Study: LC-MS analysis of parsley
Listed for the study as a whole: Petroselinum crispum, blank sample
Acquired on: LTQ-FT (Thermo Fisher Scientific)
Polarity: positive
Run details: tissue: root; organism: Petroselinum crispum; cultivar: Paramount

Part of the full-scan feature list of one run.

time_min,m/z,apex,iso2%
13.94,425.280,3.2e4,-
13.94,1118.868,3.1e4,-
13.94,957.122,3.0e4,-
13.94,678.238,3.0e4,-
13.94,425.294,2.9e4,-
13.94,614.260,2.9e4,-
13.97,807.217,1.2e5,-
13.97,488.233,7.0e4,-
13.97,321.081,5.5e4,-
14.00,256.129,8.9e4,-
14.00,321.093,8.3e4,-
14.00,385.134,8.1e4,-
14.00,531.203,6.6e4,-
14.00,744.276,6.6e4,-
14.00,635.196,3.1e4,-
14.03,552.850,5.7e4,-
14.03,765.205,4.8e4,-
14.06,614.272,6.2e4,-
14.06,691.052,5.4e4,-
14.06,502.592,3.7e4,-
14.09,229.154,2.9e4,-
14.12,388.181,4.5e4,-
14.12,627.116,3.5e4,-
14.15,322.113,6.6e4,-
14.15,613.137,3.4e4,-
14.15,409.110,3.3e4,-
14.21,237.060,4.6e4,-
14.21,222.061,3.9e4,-
14.21,592.208,3.5e4,-
14.26,242.990,4.1e4,-
14.32,201.003,4.0e4,-
14.39,201.003,4.8e4,-
14.52,489.192,3.0e4,-
14.55,723.195,4.3e4,8
14.58,702.265,6.3e4,-
14.67,573.106,7.4e4,7
14.71,552.177,6.8e4,-
14.71,342.085,6.0e4,-
14.71,210.060,3.2e4,-
14.74,230.990,8.7e4,-
14.74,589.069,3.5e4,-
14.77,210.060,6.1e4,-
14.84,210.060,8.7e4,-
14.87,614.288,3.5e4,-
14.87,601.046,3.4e4,-
14.87,552.865,3.1e4,-
14.90,402.087,9.4e4,-
14.90,438.980,7.8e4,-
14.94,614.299,3.5e4,-
14.97,230.990,1.2e5,-
14.97,230.989,6.2e4,-
14.97,631.007,6.0e4,-
14.97,599.057,4.8e4,-
15.00,409.019,7.9e4,-
15.00,437.972,6.8e4,-
15.00,552.881,3.0e4,-
15.03,423.017,1.3e5,8
15.10,230.990,1.2e5,-
15.13,552.872,3.2e4,-
15.16,615.125,3.5e4,-
15.16,691.088,3.2e4,-
15.16,418.155,2.9e4,-
15.22,614.308,3.5e4,-
15.26,647.075,1.0e5,-
15.29,617.114,5.0e4,-
15.33,646.067,3.0e4,-
15.36,455.048,3.4e4,-
17.32,259.092,9.2e4,-
18.00,524.197,1.0e5,-
18.27,862.354,4.3e4,-
18.34,698.307,1.3e5,-
18.34,379.100,7.1e4,-
18.43,699.310,3.5e4,-
18.57,719.237,7.7e4,-
18.74,700.286,4.8e4,8
18.78,487.213,7.9e4,2
18.78,360.150,3.5e4,-
19.24,470.223,6.0e4,-
19.67,522.202,3.2e4,-
20.25,263.087,1.3e5,-
20.25,607.207,3.1e4,-
20.25,492.174,2.9e4,-
20.28,648.227,1.2e5,-
20.28,638.213,9.0e4,-
20.28,621.187,5.3e4,-
20.28,614.311,4.8e4,-
20.28,552.881,4.0e4,-
20.28,691.098,3.8e4,-
20.28,536.161,3.0e4,-
20.31,342.085,1.2e5,-
20.31,210.060,8.6e4,-
20.31,631.007,5.2e4,-
20.31,193.034,4.8e4,-
20.31,210.060,4.5e4,-
20.31,843.097,4.1e4,-
20.31,562.951,4.1e4,-
20.31,750.204,3.5e4,-
20.31,193.033,3.5e4,-
20.31,614.738,3.2e4,-
20.31,1120.616,3.0e4,-
